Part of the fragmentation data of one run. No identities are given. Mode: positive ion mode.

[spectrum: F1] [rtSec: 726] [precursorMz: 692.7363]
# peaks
158.9669/33
216.9245/50
226.9538/100
402.7622/46
409.2734/40
467.8152/47
547.3524/41
563.3624/37
591.3878/33
612.4187/39
660.2018/39
670.4562/75
670.7024/41
677.4694/36
681.4678/70
681.6987/89
681.9594/46
691.0076/45

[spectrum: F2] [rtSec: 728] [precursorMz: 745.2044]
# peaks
175.1365/34
380.2490/59
389.2541/46
409.2717/45
438.2901/83
447.2949/53
467.3098/63
496.3301/58
496.8351/48
505.3340/38
525.3535/53
525.8497/40
554.3731/50
563.3755/41
583.3948/37
621.4235/34
679.4619/38
725.4952/100
725.8333/90
726.1718/37
728.9808/32
729.2340/50
737.5007/56
742.9969/46
743.5099/32

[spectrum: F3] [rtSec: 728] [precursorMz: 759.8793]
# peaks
226.9535/53
402.2576/40
431.2787/52
438.2933/60
460.3002/38
467.3095/39
739.9962/49
740.2427/100
740.5027/67
740.7396/69
744.8380/67
745.1839/80

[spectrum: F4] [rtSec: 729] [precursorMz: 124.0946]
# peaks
62.9330/4
79.0594/7
80.0553/3
82.0724/4
83.0650/28
84.0718/3
105.0497/10
106.0694/19
107.0742/22
108.0761/6
109.0792/7
110.0878/3
120.0860/8
121.0932/18
122.1006/64
124.0912/100

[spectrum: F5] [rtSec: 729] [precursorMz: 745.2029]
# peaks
389.2491/58
409.2663/54
438.2918/70
447.2938/51
467.3123/89
467.8125/49
496.3300/94
525.3515/48
554.3715/48
621.4170/52
725.4965/79
725.8315/49
728.9883/56
729.2422/74
729.4896/100
737.5062/53
743.0104/60
743.5027/54

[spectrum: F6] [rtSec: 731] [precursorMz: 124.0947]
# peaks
64.9335/3
79.0597/9
83.0658/27
105.0501/4
106.0699/10
107.0751/14
110.0889/2
120.0862/6
121.0920/15
122.0997/39
124.0911/100

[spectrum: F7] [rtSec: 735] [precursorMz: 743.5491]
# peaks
90.9790/33
108.0906/48
117.0950/55
157.1261/82
175.1345/49
215.1518/34
233.1752/40
244.1687/42
331.2155/43
389.2488/33
409.2749/100
409.7660/34
438.2878/83
447.2945/84
467.3145/41
496.3308/65
496.8306/72
506.3340/34
554.3686/36
621.4126/38
679.4513/42
680.4644/33
729.2327/39
737.5082/37
740.2477/83
740.5031/40

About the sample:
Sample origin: Mus musculus
Instrument: impact
Latitude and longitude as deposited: 32.84 N, 117.26 W
Treatment: Trypanosoma cruzi infection (CL+Luc)
Infection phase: post
Material: feces
Extract: 50% methanol
Method: LC-MS C18 positive ESI, maXis Impact
Health: Chagas disease (infected)
Time: day 35 post-infection
Keywords: Chagas, fecal, Trypanosoma cruzi
MassIVE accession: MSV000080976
